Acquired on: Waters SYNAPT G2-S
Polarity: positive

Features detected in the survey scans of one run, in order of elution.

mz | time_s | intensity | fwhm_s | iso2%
246.895 | 22 | 2.5e2 | 16 | -
142.949 | 42 | 2.0e3 | 21 | -
152.071 | 51 | 2.5e3 | 25 | -
126.055 | 51 | 2.3e3 | 13 | -
183.077 | 51 | 2.2e3 | 28 | -
189.124 | 51 | 2.0e3 | 13 | -
217.155 | 51 | 2.0e3 | 29 | -
127.087 | 51 | 1.9e3 | 17 | -
228.099 | 51 | 1.8e3 | 17 | -
258.111 | 51 | 1.6e3 | 17 | -
172.097 | 51 | 1.5e3 | 28 | -
126.092 | 51 | 1.5e3 | 41 | -
170.081 | 51 | 1.5e3 | 28 | -
155.045 | 51 | 1.3e3 | 20 | -
156.102 | 51 | 1.3e3 | 28 | -
332.095 | 51 | 1.1e3 | 24 | -
241.130 | 51 | 1.0e3 | 37 | -
142.939 | 54 | 2.5e3 | 17 | -
158.913 | 54 | 1.6e3 | 17 | -
214.083 | 54 | 1.4e3 | 17 | -
404.997 | 59 | 2.8e3 | 15 | -
444.989 | 59 | 1.9e3 | 15 | -
349.139 | 59 | 1.9e3 | 16 | -
230.081 | 59 | 1.3e3 | 16 | -
350.123 | 59 | 1.3e3 | 16 | -
313.084 | 59 | 5.8e2 | 20 | -
199.108 | 63 | 2.7e3 | 20 | -
180.052 | 63 | 2.5e3 | 12 | -
311.075 | 63 | 1.8e3 | 16 | -
197.006 | 63 | 1.8e3 | 20 | -
114.056 | 63 | 1.7e3 | 28 | -
222.075 | 63 | 1.6e3 | 20 | -
159.078 | 63 | 1.4e3 | 25 | -
229.097 | 63 | 1.3e3 | 16 | -
267.078 | 63 | 1.1e3 | 15 | -
168.030 | 63 | 1.1e3 | 20 | -
330.998 | 63 | 1.0e3 | 12 | -
111.008 | 63 | 9.8e2 | 15 | -
184.109 | 63 | 9.6e2 | 28 | -
173.962 | 63 | 8.4e2 | 36 | -
145.966 | 63 | 7.0e2 | 16 | -
163.086 | 63 | 5.1e2 | 15 | -
325.054 | 66 | 2.8e3 | 25 | -
181.097 | 66 | 2.7e3 | 28 | -
238.094 | 66 | 2.5e3 | 20 | -
200.103 | 66 | 2.4e3 | 23 | -
230.103 | 66 | 2.3e3 | 25 | -
211.108 | 66 | 1.5e3 | 28 | -
383.096 | 66 | 1.2e3 | 23 | -
275.124 | 66 | 1.1e3 | 28 | -
124.991 | 66 | 7.7e2 | 20 | -
131.951 | 66 | 4.3e2 | 36 | -
311.123 | 66 | 3.6e2 | 20 | -
268.970 | 71 | 2.3e3 | 28 | -
261.145 | 71 | 2.2e3 | 16 | -
269.111 | 71 | 2.1e3 | 20 | -
220.119 | 71 | 1.9e3 | 33 | -
184.097 | 71 | 1.7e3 | 28 | -
270.109 | 71 | 1.7e3 | 20 | -
122.097 | 71 | 1.6e3 | 36 | -
303.070 | 71 | 1.6e3 | 32 | -
198.074 | 71 | 1.1e3 | 20 | -
379.088 | 71 | 3.9e2 | 31 | -
157.073 | 74 | 1.9e3 | 25 | -
149.021 | 74 | 9.1e2 | 28 | -
167.081 | 74 | 7.8e2 | 23 | -
169.049 | 74 | 7.4e2 | 25 | -
173.044 | 74 | 5.6e2 | 21 | -
129.055 | 79 | 1.9e3 | 16 | -
185.092 | 79 | 1.6e3 | 25 | -
260.057 | 79 | 1.3e3 | 20 | -
244.155 | 79 | 1.1e3 | 13 | -
274.166 | 79 | 8.6e2 | 20 | -
366.177 | 79 | 7.9e2 | 25 | -
182.118 | 79 | 4.8e2 | 31 | -
159.957 | 79 | 4.6e2 | 25 | -
385.191 | 79 | 4.3e2 | 20 | -
115.039 | 79 | 4.1e2 | 40 | -
197.079 | 79 | 3.9e2 | 16 | -
108.045 | 82 | 2.3e3 | 16 | -
136.932 | 82 | 2.2e3 | 48 | -
217.017 | 82 | 2.2e3 | 16 | -
176.069 | 82 | 1.4e3 | 20 | -
282.044 | 82 | 1.0e3 | 12 | -
240.979 | 82 | 8.9e2 | 16 | -
143.002 | 82 | 8.3e2 | 20 | -
190.017 | 82 | 8.2e2 | 25 | -
254.103 | 82 | 6.5e2 | 25 | -
198.088 | 82 | 5.7e2 | 33 | -
143.082 | 82 | 4.6e2 | 28 | -
177.958 | 82 | 3.8e2 | 28 | -
438.106 | 87 | 1.2e3 | 15 | -
243.025 | 87 | 1.1e3 | 25 | -
137.024 | 87 | 8.5e2 | 20 | -
413.266 | 87 | 6.3e2 | 44 | -
193.046 | 87 | 5.6e2 | 20 | -
144.993 | 87 | 4.6e2 | 20 | -
153.912 | 87 | 3.7e2 | 23 | -
242.012 | 87 | 3.4e2 | 16 | -
112.076 | 91 | 2.6e3 | 12 | -
